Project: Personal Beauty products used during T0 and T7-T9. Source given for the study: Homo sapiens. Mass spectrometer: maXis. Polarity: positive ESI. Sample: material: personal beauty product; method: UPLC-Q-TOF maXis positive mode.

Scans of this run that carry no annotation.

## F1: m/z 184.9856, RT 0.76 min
	114.957 ... 50
	115.964 ... 30
	118.965 ... 32
	132.966 ... 28
	142.961 ... 55
	143.960 ... 77
	160.970 ... 59
	161.970 ... 100
	163.961 ... 27
	179.979 ... 36

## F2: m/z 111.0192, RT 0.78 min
	79.019 ... 20
	89.505 ... 15
	89.528 ... 19
	96.008 ... 23
	98.513 ... 100
	99.013 ... 44
	99.511 ... 23
	107.518 ... 21

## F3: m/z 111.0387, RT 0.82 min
	79.019 ... 18
	87.506 ... 17
	89.505 ... 16
	97.032 ... 19
	98.511 ... 100
	99.014 ... 35
	99.511 ... 17
	100.661 ... 10

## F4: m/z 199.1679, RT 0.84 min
	98.014 ... 51
	113.098 ... 45
	122.969 ... 47
	135.951 ... 38
	142.967 ... 38
	146.962 ... 47
	158.963 ... 86
	182.986 ... 52
	190.146 ... 51
	199.171 ... 100

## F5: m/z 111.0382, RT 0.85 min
	88.021 ... 88
	99.014 ... 94
	100.012 ... 100
	111.042 ... 98

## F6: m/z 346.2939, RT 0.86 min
	113.094 ... 11
	163.146 ... 14
	199.170 ... 100
	200.172 ... 18
	200.937 ... 20
	222.993 ... 12
	226.037 ... 11
	233.128 ... 13
	305.043 ... 12
	305.237 ... 12

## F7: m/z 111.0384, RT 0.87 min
	77.994 ... 28
	87.002 ... 100
	89.004 ... 33
	99.011 ... 42
	103.099 ... 15

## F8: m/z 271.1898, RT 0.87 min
	84.964 ... 20
	97.063 ... 13
	179.139 ... 11
	189.993 ... 12
	194.186 ... 15
	229.189 ... 13
	231.068 ... 11
	252.125 ... 13
	253.038 ... 15
	271.193 ... 100

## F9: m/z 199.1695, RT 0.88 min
	96.963 ... 40
	135.946 ... 31
	137.963 ... 36
	141.930 ... 24
	153.029 ... 30
	158.963 ... 22
	159.966 ... 24
	174.975 ... 38
	176.972 ... 27
	199.166 ... 100

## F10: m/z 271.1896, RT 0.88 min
	157.084 ... 23
	173.045 ... 21
	212.869 ... 24
	225.124 ... 29
	230.999 ... 18
	237.103 ... 14
	241.099 ... 23
	255.171 ... 15
	262.315 ... 16
	271.191 ... 100

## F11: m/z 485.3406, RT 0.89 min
	157.083 ... 100
	217.048 ... 19
	245.097 ... 12
	286.985 ... 14
	344.997 ... 13
	348.183 ... 13
	362.827 ... 15
	391.076 ... 14
	418.657 ... 19
	429.294 ... 18

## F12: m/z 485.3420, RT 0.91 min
	157.083 ... 100
	164.916 ... 22
	211.045 ... 16
	219.050 ... 19
	255.228 ... 17
	346.867 ... 16
	351.243 ... 19
	359.239 ... 19
	415.660 ... 20
	431.882 ... 14
